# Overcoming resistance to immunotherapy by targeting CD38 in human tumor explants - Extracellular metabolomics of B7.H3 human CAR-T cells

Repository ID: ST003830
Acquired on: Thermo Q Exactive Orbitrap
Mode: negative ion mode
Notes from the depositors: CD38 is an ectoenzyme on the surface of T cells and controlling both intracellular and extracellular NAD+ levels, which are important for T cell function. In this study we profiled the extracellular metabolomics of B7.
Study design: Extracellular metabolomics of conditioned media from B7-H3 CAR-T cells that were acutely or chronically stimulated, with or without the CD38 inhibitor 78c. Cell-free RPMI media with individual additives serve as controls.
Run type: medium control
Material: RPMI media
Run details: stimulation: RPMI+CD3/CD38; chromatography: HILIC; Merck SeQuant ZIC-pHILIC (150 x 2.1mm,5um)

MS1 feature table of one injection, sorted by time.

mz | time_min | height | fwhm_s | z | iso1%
874.049 | 17.81 | 1.4e6 | 19 | - | -
838.728 | 17.81 | 1.3e6 | 18 | - | -
100.001 | 17.81 | 1.2e6 | 22 | - | -
972.684 | 17.81 | 1.2e6 | 21 | - | -
803.405 | 17.81 | 1.1e6 | 21 | - | -
356.903 | 17.81 | 9.1e5 | 24 | - | -
759.761 | 17.81 | 8.1e5 | 19 | - | -
561.318 | 17.81 | 6.2e5 | 8 | - | -
586.817 | 17.81 | 5.2e5 | 25 | - | -
91.740 | 17.81 | 4.0e5 | 30 | - | -
229.022 | 17.81 | 3.3e5 | 11 | - | -
944.023 | 17.83 | 2.6e6 | 19 | - | -
661.449 | 17.83 | 1.5e6 | 21 | - | -
343.896 | 17.83 | 1.4e6 | 22 | - | -
768.084 | 17.83 | 1.1e6 | 16 | - | -
416.899 | 17.83 | 1.0e6 | 27 | - | -
917.701 | 17.83 | 9.4e5 | 11 | - | -
697.440 | 17.83 | 7.6e5 | 17 | - | -
237.932 | 17.83 | 7.4e5 | 29 | - | -
417.861 | 17.83 | 6.1e5 | 7 | - | -
162.904 | 17.83 | 4.1e5 | 15 | - | -
389.876 | 17.85 | 1.5e6 | 25 | - | -
228.922 | 17.85 | 1.4e6 | 14 | - | -
601.804 | 17.85 | 1.3e6 | 29 | - | -
909.711 | 17.85 | 9.3e5 | 23 | - | -
855.728 | 17.85 | 8.9e5 | 27 | - | -
484.866 | 17.85 | 4.6e5 | 16 | - | -
142.982 | 17.85 | 3.3e5 | 9 | - | -
100.040 | 17.85 | 2.3e5 | 80 | - | -
277.924 | 17.87 | 2.1e6 | 27 | - | -
376.906 | 17.87 | 9.9e5 | 29 | - | -
186.972 | 17.88 | 5.0e5 | 32 | - | -
162.971 | 17.88 | 3.2e5 | 18 | - | -
843.385 | 17.90 | 5.0e5 | 7 | - | -
372.893 | 17.90 | 4.0e5 | 15 | - | -
288.887 | 17.90 | 2.8e5 | 11 | - | -
799.727 | 17.92 | 2.0e6 | 8 | 1 | 21
991.661 | 17.92 | 5.0e5 | 7 | - | -
225.968 | 17.92 | 3.6e5 | 8 | - | -
587.797 | 17.94 | 2.0e6 | 8 | - | -
958.676 | 17.94 | 9.5e5 | 9 | - | -
621.286 | 17.94 | 8.0e5 | 10 | 2 | 117
830.052 | 17.94 | 7.5e5 | 6 | - | -
794.730 | 17.94 | 7.1e5 | 8 | - | -
737.418 | 17.94 | 5.3e5 | 14 | - | -
715.757 | 17.94 | 4.9e5 | 6 | - | -
100.989 | 17.94 | 4.1e5 | 17 | - | -
85.029 | 17.94 | 3.3e5 | 15 | - | -
163.016 | 17.94 | 2.8e5 | 10 | - | -
779.732 | 17.96 | 2.5e6 | 8 | - | -
832.713 | 17.96 | 1.7e6 | 8 | - | -
938.677 | 17.96 | 1.4e6 | 7 | - | -
905.692 | 17.96 | 1.0e6 | 10 | - | -
885.696 | 17.96 | 9.7e5 | 7 | - | -
724.086 | 17.96 | 8.8e5 | 7 | - | -
774.730 | 17.96 | 6.3e5 | 9 | - | -
865.373 | 17.96 | 6.0e5 | 6 | - | -
780.233 | 17.96 | 5.7e5 | 6 | - | -
200.957 | 17.96 | 3.7e5 | 16 | - | -
409.356 | 17.98 | 1.4e6 | 9 | 1 | 16
754.734 | 17.98 | 1.4e6 | 7 | 1 | 37
787.719 | 17.98 | 1.2e6 | 7 | - | -
880.694 | 17.98 | 9.1e5 | 7 | - | -
674.269 | 17.98 | 9.1e5 | 9 | 2 | 81
807.715 | 17.98 | 7.8e5 | 7 | - | -
662.775 | 17.98 | 7.6e5 | 15 | - | -
800.230 | 17.98 | 4.8e5 | 7 | - | -
462.338 | 17.98 | 4.4e5 | 5 | - | -
702.097 | 17.98 | 3.4e5 | 6 | - | -
946.667 | 18.00 | 2.4e6 | 9 | 1 | 17
461.836 | 18.00 | 2.1e6 | 9 | - | -
681.754 | 18.00 | 2.0e6 | 7 | 1 | 38
701.750 | 18.00 | 2.0e6 | 7 | 1 | 25
648.766 | 18.00 | 1.7e6 | 7 | 1 | 32
376.370 | 18.00 | 1.0e6 | 8 | - | -
356.374 | 18.00 | 9.7e5 | 10 | - | -
924.683 | 18.00 | 8.3e5 | 8 | - | -
893.682 | 18.00 | 5.7e5 | 7 | - | -
568.302 | 18.00 | 5.4e5 | 7 | - | -
860.700 | 18.00 | 5.1e5 | 5 | - | -
682.256 | 18.00 | 4.1e5 | 9 | - | -
514.818 | 18.00 | 4.0e5 | 8 | - | -
712.754 | 18.00 | 3.5e5 | 6 | - | -
708.757 | 18.00 | 3.1e5 | 6 | - | -
868.687 | 18.00 | 3.1e5 | 7 | - | -
180.958 | 18.00 | 3.0e5 | 11 | - | -
150.962 | 18.00 | 2.6e5 | 6 | - | -
302.890 | 18.02 | 1.8e6 | 8 | - | -
595.783 | 18.02 | 1.6e6 | 7 | 1 | 24
668.763 | 18.02 | 1.6e6 | 8 | - | -
575.788 | 18.02 | 1.5e6 | 7 | - | -
342.882 | 18.02 | 1.4e6 | 9 | - | -
709.737 | 18.02 | 8.6e5 | 7 | 1 | 41
762.721 | 18.02 | 8.0e5 | 5 | - | -
417.343 | 18.02 | 7.7e5 | 8 | - | -
603.771 | 18.02 | 7.5e5 | 9 | - | -
795.705 | 18.02 | 6.6e5 | 5 | - | -
670.762 | 18.02 | 5.8e5 | 5 | - | -
394.860 | 18.02 | 4.5e5 | 12 | - | -
818.718 | 18.02 | 4.3e5 | 8 | - | -
100.982 | 18.02 | 3.9e5 | 12 | - | -
606.788 | 18.02 | 3.5e5 | 6 | - | -
384.357 | 18.02 | 3.3e5 | 9 | - | -
856.676 | 18.04 | 2.4e6 | 8 | 1 | 14
469.823 | 18.04 | 1.8e6 | 7 | 1 | 17
500.823 | 18.04 | 1.4e6 | 11 | - | -
636.758 | 18.04 | 1.3e6 | 7 | 1 | 44
689.741 | 18.04 | 1.0e6 | 7 | 1 | 26
656.753 | 18.04 | 9.4e5 | 9 | 1 | 54
742.722 | 18.04 | 8.9e5 | 6 | 1 | 34
717.724 | 18.04 | 6.3e5 | 6 | 1 | 52
790.703 | 18.04 | 4.1e5 | 7 | - | -
266.928 | 18.04 | 4.0e5 | 18 | - | -
815.702 | 18.04 | 3.9e5 | 6 | - | -
550.787 | 18.04 | 3.4e5 | 6 | - | -
272.900 | 18.04 | 3.3e5 | 13 | - | -
752.712 | 18.04 | 3.2e5 | 6 | - | -
896.667 | 18.04 | 2.9e5 | 7 | - | -
496.826 | 18.04 | 2.6e5 | 9 | - | -
326.908 | 18.04 | 2.2e5 | 8 | - | -
750.712 | 18.06 | 2.0e6 | 9 | - | -
328.888 | 18.06 | 1.6e6 | 14 | - | -
583.775 | 18.06 | 1.2e6 | 6 | - | -
962.640 | 18.06 | 1.2e6 | 9 | - | -
684.739 | 18.06 | 9.7e5 | 9 | - | -
591.762 | 18.06 | 6.9e5 | 8 | - | -
611.759 | 18.06 | 5.5e5 | 8 | - | -
770.708 | 18.06 | 5.4e5 | 5 | - | -
686.737 | 18.06 | 4.3e5 | 10 | - | -
322.886 | 18.06 | 3.7e5 | 5 | - | -
698.728 | 18.06 | 2.7e5 | 6 | - | -
518.795 | 18.06 | 2.3e5 | 10 | - | -
286.916 | 18.06 | 2.3e5 | 12 | - | -
288.895 | 18.08 | 2.1e6 | 14 | - | -
766.685 | 18.08 | 1.6e6 | 8 | 1 | 14
872.649 | 18.08 | 1.4e6 | 7 | - | -
477.810 | 18.08 | 1.2e6 | 8 | - | -
664.741 | 18.08 | 8.7e5 | 7 | - | -
978.614 | 18.08 | 7.5e5 | 8 | - | -
705.715 | 18.08 | 6.8e5 | 6 | - | -
619.746 | 18.08 | 6.6e5 | 6 | - | -
425.330 | 18.08 | 4.5e5 | 5 | - | -
758.698 | 18.08 | 4.3e5 | 7 | 1 | 39
218.926 | 18.08 | 4.2e5 | 10 | - | -
596.745 | 18.08 | 4.0e5 | 10 | - | -
612.759 | 18.08 | 3.7e5 | 8 | - | -
364.361 | 18.08 | 3.3e5 | 12 | - | -
874.650 | 18.08 | 3.3e5 | 8 | - | -
293.898 | 18.08 | 3.0e5 | 13 | - | -
702.711 | 18.08 | 2.9e5 | 8 | - | -
778.695 | 18.08 | 2.8e5 | 7 | - | -
622.763 | 18.08 | 2.7e5 | 9 | - | -
312.893 | 18.08 | 2.5e5 | 10 | - | -
262.916 | 18.08 | 2.5e5 | 10 | - | -
388.866 | 18.08 | 2.3e5 | 10 | - | -
371.846 | 18.10 | 2.3e6 | 9 | 1 | 21
660.719 | 18.10 | 2.2e6 | 9 | 1 | 16
594.746 | 18.10 | 2.0e6 | 10 | - | -
222.923 | 18.10 | 1.8e6 | 14 | - | -
391.842 | 18.10 | 1.4e6 | 8 | 1 | 25
516.797 | 18.10 | 1.2e6 | 9 | - | -
493.784 | 18.10 | 9.5e5 | 7 | 1 | 28
485.797 | 18.10 | 9.0e5 | 9 | 1 | 28
327.854 | 18.10 | 8.4e5 | 13 | - | -
888.624 | 18.10 | 7.9e5 | 8 | - | -
344.862 | 18.10 | 7.5e5 | 13 | - | -
652.732 | 18.10 | 7.1e5 | 6 | 1 | 40
700.712 | 18.10 | 5.7e5 | 10 | - | -
599.748 | 18.10 | 5.1e5 | 8 | - | -
713.702 | 18.10 | 4.7e5 | 7 | 1 | 58
607.735 | 18.10 | 4.6e5 | 8 | 1 | 60
994.588 | 18.10 | 4.5e5 | 6 | - | -
672.727 | 18.10 | 4.5e5 | 7 | - | -
725.711 | 18.10 | 4.3e5 | 7 | - | -
600.747 | 18.10 | 4.0e5 | 7 | - | -
890.622 | 18.10 | 3.6e5 | 8 | - | -
733.698 | 18.10 | 3.6e5 | 7 | - | -
388.851 | 18.10 | 3.4e5 | 12 | - | -
566.762 | 18.10 | 2.6e5 | 7 | - | -
282.902 | 18.10 | 2.4e5 | 19 | - | -
372.878 | 18.10 | 2.3e5 | 14 | - | -
904.597 | 18.11 | 4.7e5 | 12 | - | -
716.686 | 18.11 | 3.6e5 | 10 | - | -
638.737 | 18.11 | 3.5e5 | 9 | - | -
688.703 | 18.11 | 3.5e5 | 8 | - | -
680.717 | 18.11 | 3.3e5 | 7 | 1 | 61
206.928 | 18.11 | 2.6e5 | 12 | - | -
372.348 | 18.11 | 2.2e5 | 5 | - | -
440.802 | 18.13 | 1.1e6 | 10 | 1 | 46
782.659 | 18.13 | 9.0e5 | 12 | 1 | 18
379.833 | 18.13 | 7.2e5 | 9 | 1 | 37
399.829 | 18.13 | 4.7e5 | 8 | - | -
627.733 | 18.13 | 3.9e5 | 8 | 1 | 56
410.833 | 18.13 | 3.9e5 | 12 | - | -
668.705 | 18.13 | 3.1e5 | 9 | 1 | 68
721.689 | 18.13 | 2.8e5 | 7 | - | -
534.769 | 18.13 | 2.8e5 | 8 | - | -
433.317 | 18.13 | 2.6e5 | 6 | - | -
616.723 | 18.13 | 2.5e5 | 8 | - | -
570.728 | 18.15 | 2.2e6 | 10 | 1 | 8
